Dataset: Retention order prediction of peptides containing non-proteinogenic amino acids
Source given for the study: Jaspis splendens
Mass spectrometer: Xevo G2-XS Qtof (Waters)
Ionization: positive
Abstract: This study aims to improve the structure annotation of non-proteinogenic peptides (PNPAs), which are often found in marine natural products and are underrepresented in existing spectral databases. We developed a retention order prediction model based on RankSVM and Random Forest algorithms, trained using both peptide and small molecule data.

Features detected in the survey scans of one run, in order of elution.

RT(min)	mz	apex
2.00	221.085	3.4e2
2.01	128.951	4.4e2
2.02	130.963	3.3e2
2.03	97.968	4.1e2
2.04	113.963	4.5e2
2.04	128.949	4.3e2
2.04	221.081	3.4e2
2.05	439.055	6.0e2
2.05	97.967	3.4e2
2.06	130.966	3.3e2
2.06	221.085	3.4e2
2.06	503.069	5.8e2
2.07	113.963	3.8e2
2.07	130.962	2.9e2
2.08	503.078	5.4e2
2.08	112.956	3.2e2
2.08	439.063	5.3e2
2.08	135.948	3.1e2
2.09	130.968	3.5e2
2.09	135.946	2.6e2
2.11	114.974	2.7e2
2.13	128.951	5.1e2
2.13	116.108	2.7e2
2.13	130.966	4.3e2
2.13	97.967	2.7e2
2.13	113.966	2.6e2
2.14	97.972	3.0e2
2.14	128.948	4.6e2
2.14	130.969	2.7e2
2.15	116.102	2.9e2
2.15	135.945	3.0e2
2.15	221.086	4.0e2
2.15	155.003	2.8e2
2.16	117.937	3.6e2
2.16	113.963	3.8e2
2.17	97.971	3.2e2
2.17	97.966	3.2e2
2.17	221.082	2.7e2
2.18	128.950	5.1e2
2.18	117.934	5.2e2
2.19	130.965	4.9e2
2.20	128.954	3.5e2
2.21	113.962	4.2e2
2.22	158.001	2.8e2
2.22	113.972	2.8e2
2.23	145.934	5.4e2
2.23	97.967	2.7e2
2.23	143.958	2.7e2
2.24	118.031	5.2e2
2.24	117.935	5.9e2
2.25	128.946	3.8e2
2.25	332.994	2.8e2
2.26	113.967	4.1e2
2.26	155.003	2.8e2
2.27	118.029	2.7e2
2.28	130.967	4.7e2
2.28	116.111	2.9e2
2.28	128.947	4.7e2
2.28	117.933	2.7e2
2.30	130.966	5.3e2
2.31	221.085	3.4e2
2.32	117.935	6.1e2
2.33	130.963	3.6e2
2.34	113.964	6.3e2
2.34	116.106	2.8e2
2.35	89.508	3.1e2
2.35	128.950	6.0e2
2.36	97.968	2.7e2
2.36	130.966	6.2e2
2.36	465.107	4.2e2
2.37	195.119	3.2e2
2.37	745.198	4.8e2
2.38	117.935	4.0e2
2.38	195.120	3.1e2
2.39	221.087	3.3e2
2.39	113.961	3.1e2
2.40	130.962	3.6e2
2.40	152.071	3.6e2
2.40	745.211	6.4e2
2.40	152.068	2.7e2
2.41	113.965	2.8e2
2.43	759.206	3.0e2
2.44	113.965	3.9e2
2.44	113.962	2.7e2
2.44	303.051	3.0e2
2.45	760.205	3.3e2
2.45	130.970	3.9e2
2.45	597.135	3.9e2
2.46	761.210	2.7e2
2.46	113.964	3.2e2
2.47	759.197	3.6e2
2.47	597.146	3.2e2
2.47	221.084	3.1e2
2.47	465.100	4.6e2
2.47	145.929	5.3e2
2.48	89.509	2.9e2
2.49	116.107	2.9e2
2.49	759.191	3.2e2
2.49	221.084	3.4e2
2.50	130.966	6.5e2
